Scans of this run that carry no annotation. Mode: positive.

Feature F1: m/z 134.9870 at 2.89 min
55.935 18
72.938 6
78.998 12
79.055 4
90.948 4
97.008 100
106.992 5
107.049 5
125.003 31
125.961 4

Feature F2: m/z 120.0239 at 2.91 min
60.987 6
69.042 3
78.998 12
84.960 3
97.008 52
102.013 3
106.989 3
120.024 100

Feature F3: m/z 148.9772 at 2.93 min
73.048 49
75.027 65
91.058 97
93.071 55
105.963 71
120.081 48
121.029 100
143.928 71
148.976 54

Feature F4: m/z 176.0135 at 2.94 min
55.935 6
78.998 7
97.008 29
106.992 28
125.003 100
128.951 7
146.961 8
153.956 4
158.003 20
176.013 21

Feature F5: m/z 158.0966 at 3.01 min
55.935 11
78.998 10
97.008 41
106.992 23
125.003 100
128.951 6
135.945 4
146.961 9
153.956 5
158.096 15

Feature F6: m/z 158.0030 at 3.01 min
55.935 6
78.998 12
97.008 40
106.992 24
125.003 100
128.951 3
146.961 4
153.956 2

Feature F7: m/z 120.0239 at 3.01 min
60.987 8
65.039 3
78.998 13
92.050 3
92.058 3
97.008 56
102.013 3
120.024 100

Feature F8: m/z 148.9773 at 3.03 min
72.938 28
73.047 32
91.058 100
93.037 46
121.029 61
143.927 36

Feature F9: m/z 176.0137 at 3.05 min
55.935 6
78.998 7
97.008 31
106.992 26
125.003 100
128.951 6
146.961 9
153.956 4
158.003 20
176.013 18

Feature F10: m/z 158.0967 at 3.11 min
55.935 11
78.998 10
97.008 42
106.992 24
125.003 100
128.951 6
135.945 3
146.961 8
153.956 5
158.096 15

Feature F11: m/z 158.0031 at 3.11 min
55.935 6
78.998 10
97.008 41
106.992 26
125.003 100
128.951 3
146.961 5
153.956 2

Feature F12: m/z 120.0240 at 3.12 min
60.987 5
78.998 11
92.050 3
97.008 64
102.014 6
120.024 100

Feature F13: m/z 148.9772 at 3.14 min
91.058 100
93.037 51
93.070 66
107.085 51
107.906 44
113.965 40
121.966 82
125.961 37
143.928 77
148.977 73

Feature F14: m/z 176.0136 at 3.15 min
55.935 6
78.998 7
97.008 27
106.992 28
125.003 100
128.951 8
146.961 9
153.956 4
158.003 18
176.014 19

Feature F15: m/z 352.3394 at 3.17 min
59.032 20
61.011 18
73.048 15
75.027 32
77.042 54
79.022 21
91.058 62
93.037 48
329.323 79
352.340 100

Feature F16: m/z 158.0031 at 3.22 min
55.935 6
78.998 12
97.008 41
106.992 26
125.003 100
128.951 3
135.945 2
146.961 4
153.956 2

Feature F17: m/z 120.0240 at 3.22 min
60.987 4
78.998 12
92.050 3
97.008 62
101.994 3
102.013 3
120.024 100

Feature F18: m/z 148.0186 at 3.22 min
69.043 70
97.008 100
104.136 51
130.029 76
138.034 73

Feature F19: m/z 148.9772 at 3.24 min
73.047 68
75.027 65
91.058 75
93.070 63
95.939 54
107.906 70
108.888 65
121.029 100
131.050 69

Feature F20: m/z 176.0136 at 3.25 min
55.935 7
78.998 7
97.008 28
106.992 27
125.003 100
128.951 9
135.946 4
146.961 10
158.003 19
176.013 20

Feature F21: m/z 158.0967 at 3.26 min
55.935 12
78.998 10
97.008 42
106.992 25
125.003 100
125.961 3
128.951 6
146.961 8
153.956 5
158.096 15

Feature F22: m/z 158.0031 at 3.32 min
55.935 5
78.998 11
97.008 39
106.992 26
125.003 100
128.951 3
146.961 3
153.956 2

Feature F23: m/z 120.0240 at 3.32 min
60.987 4
78.998 14
92.050 3
97.008 59
102.013 4
120.024 100

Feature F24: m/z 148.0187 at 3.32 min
69.043 40
97.008 100
120.045 34
130.029 44
138.034 47
148.018 87

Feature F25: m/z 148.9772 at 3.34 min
65.039 46
68.944 46
73.048 64
91.058 100
93.070 78
107.907 52
125.961 51
141.920 48
143.927 59

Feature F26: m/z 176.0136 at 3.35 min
55.935 8
78.998 8
97.008 33
106.992 27
125.003 100
128.951 8
146.961 11
153.956 6
158.003 17
176.013 18

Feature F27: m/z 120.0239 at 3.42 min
52.048 2
60.987 3
67.959 2
78.998 13
97.008 55
102.013 3
120.024 100

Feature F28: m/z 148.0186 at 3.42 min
69.042 31
97.008 100
120.044 48
130.029 53
148.019 69

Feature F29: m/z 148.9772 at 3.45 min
73.048 62
79.055 32
91.058 100
105.963 32
121.029 50
125.916 32
148.977 42

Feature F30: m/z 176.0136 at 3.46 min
55.935 6
78.998 8
97.008 28
106.992 27
125.003 100
128.951 7
146.961 10
153.956 5
158.003 19
176.013 21

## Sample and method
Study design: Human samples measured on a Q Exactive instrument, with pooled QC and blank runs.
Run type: blank
Method: Q Exactive
Dataset: data grenoble-08-06-2020-blabla
Accession: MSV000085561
